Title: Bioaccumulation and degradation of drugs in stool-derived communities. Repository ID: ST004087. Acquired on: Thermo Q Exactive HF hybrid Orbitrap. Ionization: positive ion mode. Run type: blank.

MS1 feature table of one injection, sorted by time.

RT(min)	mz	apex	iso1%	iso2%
0.87	255.0063	1.4e5	-	-
0.87	359.9101	1.3e5	-	-
0.87	223.0536	1.3e5	-	-
0.87	357.8235	9.9e4	-	-
0.87	132.1078	9.0e4	-	-
0.87	182.1654	8.9e4	-	-
0.87	98.9845	5.5e4	-	-
0.88	387.9414	1.7e5	-	-
0.88	183.0283	1.3e5	-	-
0.88	400.8454	1.0e5	-	-
0.88	184.1333	8.0e4	-	-
0.88	182.2937	7.5e4	-	-
0.88	148.1122	7.1e4	-	-
0.88	140.1264	6.6e4	-	-
0.88	268.1042	6.4e4	-	-
0.88	103.0545	6.2e4	-	-
0.88	244.1908	5.9e4	-	-
0.88	225.0152	1.3e5	-	-
0.88	80.0250	1.1e5	-	-
0.88	331.8961	9.9e4	-	-
0.88	318.9076	9.2e4	-	-
0.88	246.2430	9.2e4	-	-
0.88	409.9256	7.5e4	-	-
0.88	159.0305	6.6e4	-	-
0.88	361.8192	5.1e4	-	-
0.88	151.0867	4.6e4	-	-
0.89	216.0945	1.5e5	-	-
0.89	505.7491	1.3e5	-	-
0.89	144.0656	9.2e4	-	-
0.89	170.0965	8.5e4	-	-
0.89	251.0469	7.7e4	-	-
0.89	153.1024	6.5e4	-	-
0.89	134.1176	4.8e4	-	-
0.90	184.9893	1.8e5	-	-
0.90	214.0319	9.4e4	-	-
0.90	141.0660	8.4e4	-	-
0.90	112.0508	6.1e4	-	-
0.90	228.2324	6.0e4	-	-
0.90	176.1435	5.6e4	-	-
0.90	182.9419	1.7e5	-	-
0.90	311.0325	1.0e5	-	-
0.90	409.8202	9.9e4	-	-
0.90	111.5219	8.7e4	-	-
0.90	231.1434	8.6e4	-	-
0.90	194.1176	7.6e4	-	-
0.90	90.5074	7.1e4	-	-
0.90	93.0742	5.8e4	-	-
0.91	142.9621	3.1e5	-	-
0.91	136.0217	2.2e5	-	-
0.91	214.1016	1.6e5	-	-
0.91	202.1591	8.7e4	-	-
0.91	121.0843	8.3e4	-	-
0.91	264.8732	7.7e4	-	-
0.91	81.0452	7.4e4	-	-
0.91	155.9935	7.1e4	-	-
0.91	159.1493	6.3e4	-	-
0.91	346.9149	6.2e4	-	-
0.91	90.0917	6.2e4	-	-
0.91	224.9886	5.9e4	-	-
0.91	141.1387	5.7e4	-	-
0.92	214.0776	1.6e5	-	-
0.92	77.0395	1.4e5	-	-
0.92	336.8027	1.1e5	-	-
0.92	123.9645	1.0e5	-	-
0.92	200.1920	7.7e4	-	-
0.92	134.1064	5.9e4	-	-
0.93	355.8763	3.0e5	-	-
0.93	99.0141	2.1e5	-	-
0.93	224.1281	1.1e5	-	-
0.93	316.8913	7.9e4	-	-
0.93	137.0710	6.6e4	-	-
0.93	113.0599	5.4e4	-	-
0.93	139.0501	1.0e5	-	-
0.93	163.0978	8.3e4	-	-
0.93	539.1502	5.2e4	-	-
0.94	214.0302	9.9e4	-	-
0.94	273.0534	9.5e4	-	-
0.94	194.0812	8.3e4	-	-
0.94	277.8604	7.5e4	-	-
0.94	173.9961	6.2e4	-	-
0.94	200.9724	6.0e4	-	-
0.94	153.0910	5.7e4	-	-
0.95	199.9957	1.1e5	-	-
0.95	333.9310	9.1e4	-	-
0.95	140.1071	8.8e4	-	-
0.95	610.6245	5.9e4	-	-
0.95	118.9430	5.1e4	-	-
0.95	160.9645	3.8e5	-	-
0.95	168.0656	1.8e5	-	-
0.95	178.9750	1.0e5	-	-
0.95	536.1654	7.8e4	-	-
0.95	164.1071	6.8e4	-	-
0.95	141.9278	5.2e4	-	-
0.95	211.1329	4.9e4	-	-
0.96	102.1309	1.5e5	-	-
0.96	196.1782	1.2e5	-	-
0.96	314.8498	1.1e5	-	-
0.96	183.0329	1.0e5	-	-
0.96	243.0177	9.9e4	-	-
0.96	241.0019	6.4e4	-	-
